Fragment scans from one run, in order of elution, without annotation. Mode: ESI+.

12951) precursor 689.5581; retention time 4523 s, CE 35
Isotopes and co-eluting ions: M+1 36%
235.260 41
351.103 68
361.271 41
511.326 174
513.305 117
519.766 91
529.587 465
543.377 46
550.663 48
619.263 220
648.581 176
655.940 121
660.689 174
663.784 125
672.517 626
673.369 999
674.540 296
681.683 420

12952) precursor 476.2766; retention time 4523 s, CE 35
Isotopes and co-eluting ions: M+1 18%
335.278 85
336.242 180
337.342 331
417.203 46
458.358 76
459.466 371
460.300 999

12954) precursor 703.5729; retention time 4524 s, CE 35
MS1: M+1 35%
626.431 71
685.550 999
686.463 231

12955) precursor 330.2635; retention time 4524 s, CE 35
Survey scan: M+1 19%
295.077 999

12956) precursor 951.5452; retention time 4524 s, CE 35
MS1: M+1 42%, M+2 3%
437.441 192
476.220 999
485.368 113
639.601 48
879.621 48

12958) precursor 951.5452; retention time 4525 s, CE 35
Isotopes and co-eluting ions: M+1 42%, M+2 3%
458.425 240
459.304 53
476.221 999
477.263 577
790.666 41
934.204 51

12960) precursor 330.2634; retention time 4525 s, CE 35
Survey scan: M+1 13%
295.181 999
312.148 34

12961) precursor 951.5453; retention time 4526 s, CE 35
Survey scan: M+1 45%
335.409 391
409.111 128
458.352 359
476.347 856
477.338 999
790.387 278
890.422 56

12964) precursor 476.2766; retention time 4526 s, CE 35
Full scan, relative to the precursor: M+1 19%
335.374 149
336.306 193
337.368 422
416.178 42
417.253 78
458.250 43
459.263 329
460.199 999

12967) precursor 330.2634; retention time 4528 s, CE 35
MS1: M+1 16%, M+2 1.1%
295.101 999
312.244 43

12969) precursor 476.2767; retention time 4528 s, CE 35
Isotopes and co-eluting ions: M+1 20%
262.215 43
335.404 163
336.284 418
337.333 464
415.994 51
417.197 60
434.273 30
459.228 800
460.227 999

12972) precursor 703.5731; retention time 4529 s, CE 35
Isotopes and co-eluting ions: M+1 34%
364.327 128
626.185 61
685.531 999

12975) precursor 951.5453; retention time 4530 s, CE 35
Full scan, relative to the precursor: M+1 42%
415.263 107
458.212 257
459.118 71
460.518 71
468.440 116
476.132 514
477.305 999
478.318 620
591.987 71
619.991 192
701.457 217
715.554 66
791.624 80
806.265 200
831.981 191
892.871 267
907.555 148

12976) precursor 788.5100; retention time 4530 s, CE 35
602.600 63
603.608 999

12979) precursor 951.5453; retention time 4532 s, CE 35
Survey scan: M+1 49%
335.392 65
337.058 32
458.477 61
459.339 60
476.209 310
477.378 999
478.386 252
574.543 61
713.577 46
727.934 63

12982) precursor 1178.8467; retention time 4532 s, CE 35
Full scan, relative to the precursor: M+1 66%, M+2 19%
388.261 255
580.601 102
622.372 101
751.721 999
769.000 407
924.954 91
1108.999 959

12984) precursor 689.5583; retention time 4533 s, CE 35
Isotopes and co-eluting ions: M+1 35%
249.291 76
433.391 31
612.387 107
627.904 54
654.350 90
671.328 999
671.995 56
679.835 50

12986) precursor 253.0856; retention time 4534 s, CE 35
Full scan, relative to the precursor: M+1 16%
129.013 75
151.003 999
152.070 38
169.047 45
177.059 47
179.016 54
193.221 38
197.037 45
207.011 67
208.033 32
211.104 82
217.148 54
225.120 204
233.225 40
235.191 473
238.182 247
253.088 596

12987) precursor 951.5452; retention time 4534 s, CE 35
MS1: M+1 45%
317.184 68
334.929 68
459.550 88
460.331 61
476.415 458
477.326 571
478.400 999
566.853 50
625.207 61
689.383 57
690.342 68
753.555 128
791.474 126
874.607 99
887.523 160
916.953 123
935.114 88
937.875 316

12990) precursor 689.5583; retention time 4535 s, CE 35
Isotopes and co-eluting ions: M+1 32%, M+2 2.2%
203.207 56
488.566 48
599.550 39
612.520 31
671.441 999
672.176 35

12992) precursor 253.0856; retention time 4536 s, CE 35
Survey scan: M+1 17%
102.931 44
112.966 36
118.987 38
128.825 119
147.169 36
150.963 999
151.949 93
156.914 40
167.085 59
168.133 63
177.033 36
197.093 59
207.172 41
217.115 70
225.115 129
235.011 449
238.131 263
239.083 97

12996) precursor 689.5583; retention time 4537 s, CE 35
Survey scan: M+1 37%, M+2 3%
412.310 34
612.395 79
619.050 61
671.469 999
672.193 38

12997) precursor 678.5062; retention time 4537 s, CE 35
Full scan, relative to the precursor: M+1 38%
339.294 94
396.207 111
422.499 466
450.464 498
455.505 251
468.432 552
478.505 999
491.890 248
494.475 173
496.587 343
577.523 502
602.382 250
603.382 142
624.538 201
629.139 282
634.143 495
660.120 840
661.043 920

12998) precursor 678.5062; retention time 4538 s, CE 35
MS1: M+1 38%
259.250 327
271.109 277
367.030 195
422.306 999
450.352 684
468.548 407
469.417 202
495.567 240
496.579 602
520.616 198
521.403 226
537.577 205
561.477 260
564.114 241
604.181 180
620.456 500
660.798 191
662.375 186

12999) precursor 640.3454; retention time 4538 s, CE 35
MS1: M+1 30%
286.098 44
337.366 52
544.389 52
604.362 290
622.258 999

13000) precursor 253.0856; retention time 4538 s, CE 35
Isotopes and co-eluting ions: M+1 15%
129.006 52
137.120 42
148.911 44
151.040 999
159.045 43
164.889 47
167.003 32
168.981 45
181.883 35
184.887 41
210.097 31
211.243 55
217.073 173
224.227 31
225.022 145
235.221 142
238.183 155
239.103 35

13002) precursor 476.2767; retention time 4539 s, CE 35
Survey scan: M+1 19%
335.313 512
415.281 93
458.202 999

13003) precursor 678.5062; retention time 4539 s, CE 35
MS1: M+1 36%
238.953 292
287.218 92
294.091 118
422.497 132
433.412 303
450.449 783
468.450 999
478.439 58
496.404 286
498.432 189
516.196 123
517.191 105
532.968 212
558.387 348
642.542 299
647.316 343
654.198 92
659.593 222

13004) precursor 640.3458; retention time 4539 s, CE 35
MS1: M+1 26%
286.099 35
337.369 50
544.393 50
604.316 279
622.294 999

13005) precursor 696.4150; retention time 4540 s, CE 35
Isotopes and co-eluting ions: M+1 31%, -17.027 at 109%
355.270 910
408.303 187
428.095 218
453.790 143
454.875 189
474.357 376
481.538 172
499.198 999
516.971 644
610.400 362
636.198 205
660.436 631
661.214 519
661.841 147
663.512 137
664.449 290
677.571 335
678.737 228

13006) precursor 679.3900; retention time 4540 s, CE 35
236.031 115
422.665 298
440.533 73
451.394 74
468.476 678
478.558 443
496.450 282
537.686 176
559.245 216
624.854 152
631.222 598
637.007 415
644.131 131
660.873 999
661.753 129
662.632 98
664.060 89
669.962 346

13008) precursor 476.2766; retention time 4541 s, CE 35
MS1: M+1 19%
335.297 463
415.259 79
458.196 999

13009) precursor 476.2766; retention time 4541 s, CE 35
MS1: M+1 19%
262.217 43
335.385 221
336.377 568
415.179 41
416.313 109
458.352 267
459.227 999

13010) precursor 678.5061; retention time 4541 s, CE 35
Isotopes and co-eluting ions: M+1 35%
360.997 147
404.335 129
413.409 287
468.274 550
478.151 510
495.425 335
496.357 407
525.128 197
537.700 422
558.303 223
561.159 132
619.277 109
631.006 227
636.805 340
647.905 405
659.609 999
660.636 337
669.893 557

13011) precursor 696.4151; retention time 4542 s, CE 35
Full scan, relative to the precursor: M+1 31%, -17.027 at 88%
355.043 999
360.234 32
371.026 329
402.072 75
439.149 71
499.219 601
516.949 277
534.590 56
538.292 99
614.725 73
633.782 40
661.139 702
664.367 86
677.194 297
678.340 269
679.053 479

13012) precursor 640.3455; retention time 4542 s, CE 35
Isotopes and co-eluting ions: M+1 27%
337.306 44
544.314 53
556.343 36
604.304 268
622.292 999

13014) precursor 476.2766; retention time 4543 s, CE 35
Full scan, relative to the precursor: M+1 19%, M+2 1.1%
261.212 30
335.291 513
415.291 95
458.186 999

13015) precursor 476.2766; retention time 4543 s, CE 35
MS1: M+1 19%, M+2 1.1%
262.208 36
335.361 146
336.399 432
416.285 57
458.500 284
459.361 999

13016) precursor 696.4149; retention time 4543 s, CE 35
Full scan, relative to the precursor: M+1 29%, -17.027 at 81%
352.358 144
355.124 799
417.192 137
477.300 138
481.533 338
495.417 189
499.343 999
515.949 157
517.274 490
540.410 141
555.653 130
564.145 208
619.624 252
635.417 132
660.190 136
661.321 702
678.574 940
679.200 433

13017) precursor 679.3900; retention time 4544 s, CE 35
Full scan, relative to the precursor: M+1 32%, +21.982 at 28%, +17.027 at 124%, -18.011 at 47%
285.179 360
353.145 232
353.775 250
359.150 470
389.376 287
401.251 644
422.358 397
423.506 554
450.467 348
451.112 999
452.391 242
468.362 528
495.894 483
589.147 184
595.873 483
618.998 684
660.475 724
670.310 998

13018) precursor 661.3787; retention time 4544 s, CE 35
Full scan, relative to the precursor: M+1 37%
329.331 102
335.290 88
337.386 521
343.265 99
347.398 99
353.335 215
371.280 333
379.372 155
389.439 168
407.234 123
421.283 195
427.417 142
433.275 69
445.324 802
463.392 686
481.290 999
499.302 291
643.389 107

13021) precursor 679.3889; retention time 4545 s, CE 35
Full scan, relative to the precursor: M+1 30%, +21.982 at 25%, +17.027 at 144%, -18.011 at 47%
422.203 236
422.840 286
440.449 148
450.325 629
455.371 238
468.387 517
478.367 999
495.526 181
496.748 286
512.329 148
589.228 177
609.986 375
630.867 763
647.392 189
651.741 785
660.549 504
661.559 713
669.944 178

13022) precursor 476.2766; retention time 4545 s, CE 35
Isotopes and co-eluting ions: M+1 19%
335.408 463
415.386 65
416.208 77
458.223 610
459.227 999

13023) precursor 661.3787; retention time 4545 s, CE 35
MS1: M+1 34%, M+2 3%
263.265 122
307.297 69
333.343 54
335.349 109
337.318 566
347.396 129
371.311 291
379.343 107
389.353 160
407.214 105
409.312 51
421.310 188
427.427 198
445.429 777
463.345 805
481.283 999
499.279 337
643.254 153

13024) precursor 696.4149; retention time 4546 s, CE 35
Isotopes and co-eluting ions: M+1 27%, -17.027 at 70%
263.209 83
301.088 326
331.838 49
380.929 293
472.853 61
478.365 257
499.383 190
500.412 140
518.043 472
615.967 435
628.602 167
662.296 999
670.497 106
678.823 414
679.974 210

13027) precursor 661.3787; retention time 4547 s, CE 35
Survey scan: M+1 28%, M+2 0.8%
305.222 81
311.186 62
329.220 55
335.346 71
337.248 484
347.233 80
353.334 125
371.370 185
379.313 120
389.480 126
403.472 61
407.317 69
421.338 99
445.343 576
463.379 609
481.386 999
499.237 208
643.342 61

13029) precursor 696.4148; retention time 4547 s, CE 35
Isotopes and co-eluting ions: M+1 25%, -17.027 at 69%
321.049 141
450.504 236
451.142 385
479.144 138
496.878 168
499.207 155
500.377 525
517.167 128
519.455 133
570.494 201
616.923 375
619.789 122
645.766 459
661.553 313
678.905 999
679.565 695
680.576 178
688.201 564

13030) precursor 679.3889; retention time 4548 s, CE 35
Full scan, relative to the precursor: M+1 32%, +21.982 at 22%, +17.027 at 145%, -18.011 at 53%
443.674 709
451.812 220
469.543 248
496.792 470
525.989 999
537.949 245
661.528 412
663.101 280
671.284 594

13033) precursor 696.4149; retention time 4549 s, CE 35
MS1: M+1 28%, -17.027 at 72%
337.374 132
355.193 135
450.501 78
455.152 180
500.051 133
509.465 76
518.187 56
522.784 123
530.232 56
555.257 283
582.319 209
601.047 136
611.638 86
633.675 95
638.563 122
665.681 176
678.431 351
679.683 999

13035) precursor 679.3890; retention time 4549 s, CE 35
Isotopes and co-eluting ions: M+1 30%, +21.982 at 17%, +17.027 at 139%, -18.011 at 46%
227.111 95
422.431 176
423.435 290
427.225 96
451.276 582
475.452 251
480.419 592
497.676 241
539.443 327
560.269 165
627.421 275
630.306 214
637.805 170
661.577 630
662.491 999
663.319 941
667.829 853
671.071 946

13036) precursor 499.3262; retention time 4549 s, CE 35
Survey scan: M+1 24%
245.235 92
263.259 172
305.368 57
317.371 80
329.346 64
335.380 64
337.276 999
343.365 51
347.370 57
353.380 139
365.433 74
371.314 256
389.279 110
407.357 102
427.449 123
445.392 527
463.320 461
481.262 856

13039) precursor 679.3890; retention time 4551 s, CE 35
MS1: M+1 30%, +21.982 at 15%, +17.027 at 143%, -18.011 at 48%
399.249 118
440.331 585
469.241 353
478.060 123
497.552 158
573.044 295
598.005 128
602.342 207
606.410 140
619.876 739
623.383 289
637.406 360
638.386 958
653.077 168
661.303 133
662.221 874
668.835 333
670.782 999

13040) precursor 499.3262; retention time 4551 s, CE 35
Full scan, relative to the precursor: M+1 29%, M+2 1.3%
245.257 64
263.324 117
317.303 73
329.408 87
333.396 81
337.367 999
347.281 67
353.210 59
371.422 190
379.426 65
389.314 142
391.393 86
407.373 127
421.359 98
427.455 88
445.334 393
463.395 375
481.328 788

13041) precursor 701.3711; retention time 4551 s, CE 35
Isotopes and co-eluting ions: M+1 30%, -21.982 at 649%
365.151 49
421.269 30
539.401 999
540.489 147

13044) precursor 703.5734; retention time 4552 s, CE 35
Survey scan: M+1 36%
364.367 64
366.148 44
539.381 235
540.419 999
541.491 435
542.551 32
622.759 56
626.385 48
664.047 35
685.471 883

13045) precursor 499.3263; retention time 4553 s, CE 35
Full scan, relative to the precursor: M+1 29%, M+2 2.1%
245.243 113
263.232 162
317.227 61
335.361 78
337.385 999
347.246 75
353.362 171
371.424 242
379.386 104
389.275 113
395.324 65
407.363 185
421.327 70
427.443 64
433.239 66
445.361 470
463.349 416
481.284 861

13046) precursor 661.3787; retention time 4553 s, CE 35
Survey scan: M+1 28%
337.273 337
338.341 247
353.366 120
354.390 115
371.298 165
372.352 155
379.219 144
421.300 217
422.273 142
427.272 143
446.494 494
463.400 391
464.473 378
481.270 999
482.318 716
499.252 93
500.308 199
644.404 124

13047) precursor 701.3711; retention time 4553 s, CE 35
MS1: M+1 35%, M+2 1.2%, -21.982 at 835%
365.280 49
539.411 999
540.426 173

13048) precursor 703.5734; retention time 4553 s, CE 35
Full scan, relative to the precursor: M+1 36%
337.356 211
350.235 49
394.952 58
407.844 74
456.188 107
491.953 85
496.528 55
509.523 100
517.123 55
539.749 83
543.302 61
544.052 102
547.444 83
588.602 70
624.372 398
627.120 55
686.600 854
687.538 999

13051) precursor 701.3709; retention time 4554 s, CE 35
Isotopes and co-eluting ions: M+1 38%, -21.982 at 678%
365.131 43
539.438 999
540.550 126

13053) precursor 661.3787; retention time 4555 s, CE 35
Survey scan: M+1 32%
337.385 372
338.355 385
353.387 101
354.334 100
371.375 174
372.305 143
389.189 129
408.350 97
421.352 160
422.379 128
445.382 570
446.433 424
463.370 544
464.361 427
481.332 999
482.376 816
499.343 245
500.393 159

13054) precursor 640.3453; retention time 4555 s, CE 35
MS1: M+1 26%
539.420 48
545.304 31
556.518 70
557.318 511
587.413 91
605.179 439
622.470 141
623.283 999

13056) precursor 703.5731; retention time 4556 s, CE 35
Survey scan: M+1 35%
364.231 111
447.465 44
451.167 72
493.821 31
539.384 213
540.448 999
541.451 437
542.539 72
622.593 55
626.399 94
685.565 929

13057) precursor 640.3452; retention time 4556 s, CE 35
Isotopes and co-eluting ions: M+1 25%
539.483 56
556.561 111
557.367 503
587.318 158
605.172 527
622.599 230
623.266 999

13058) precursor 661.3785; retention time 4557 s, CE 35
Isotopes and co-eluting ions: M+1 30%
337.288 429
338.367 561
354.368 275
372.423 213
407.284 128
408.437 122
422.334 163
427.404 200
428.440 153
445.379 374
446.443 776
463.346 408
464.419 612
481.288 635
482.329 999
500.450 234
626.312 149
644.227 210

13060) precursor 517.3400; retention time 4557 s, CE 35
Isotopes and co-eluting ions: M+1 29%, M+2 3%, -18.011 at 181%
317.135 55
355.352 43
359.387 196
361.405 81
367.342 39
397.412 38
404.366 39
425.477 98
435.314 84
439.473 40
463.307 330
468.412 54
481.372 167
499.360 999
508.575 127

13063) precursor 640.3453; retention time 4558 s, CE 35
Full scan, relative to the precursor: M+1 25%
539.392 72
556.328 185
557.333 693
586.279 33
587.306 135
604.348 184
605.317 469
622.382 523
623.302 999

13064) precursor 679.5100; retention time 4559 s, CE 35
423.469 87
456.326 65
468.134 52
473.154 47
478.791 126
496.505 54
555.919 76
558.297 48
562.848 59
597.978 135
598.631 170
611.477 82
631.582 89
637.152 999
651.873 67
661.105 576
661.787 157
670.318 255

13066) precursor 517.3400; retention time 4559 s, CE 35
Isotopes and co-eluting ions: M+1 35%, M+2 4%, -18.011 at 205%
189.160 38
355.440 74
359.286 304
360.155 53
375.093 67
386.296 40
388.140 54
407.158 67
436.993 41
441.848 50
451.715 91
471.313 30
481.269 77
498.488 37
499.363 999
507.413 35

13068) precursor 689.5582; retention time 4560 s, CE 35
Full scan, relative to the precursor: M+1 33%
213.257 76
424.763 45
455.147 33
467.684 30
519.352 46
599.311 59
612.724 70
671.574 999

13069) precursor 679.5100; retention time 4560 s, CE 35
357.346 78
441.419 185
450.391 126
451.262 71
478.073 83
495.740 83
556.201 91
557.446 129
558.416 91
586.052 83
598.127 453
618.959 69
627.357 79
630.923 83
631.699 115
637.263 743
652.141 380
661.033 999

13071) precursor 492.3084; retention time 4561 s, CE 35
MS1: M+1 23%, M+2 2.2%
184.065 175
474.353 999

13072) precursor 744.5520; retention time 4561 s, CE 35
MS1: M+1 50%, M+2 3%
603.588 999
726.643 33

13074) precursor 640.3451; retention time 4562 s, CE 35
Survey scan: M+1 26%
538.373 82
556.302 724
586.286 156
604.330 420
622.289 999

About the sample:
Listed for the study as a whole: food metagenome, blank sample
Instrument: LTQ-FT (Thermo Fisher Scientific)
Sample: food: Bread; organism: food metagenome
Study: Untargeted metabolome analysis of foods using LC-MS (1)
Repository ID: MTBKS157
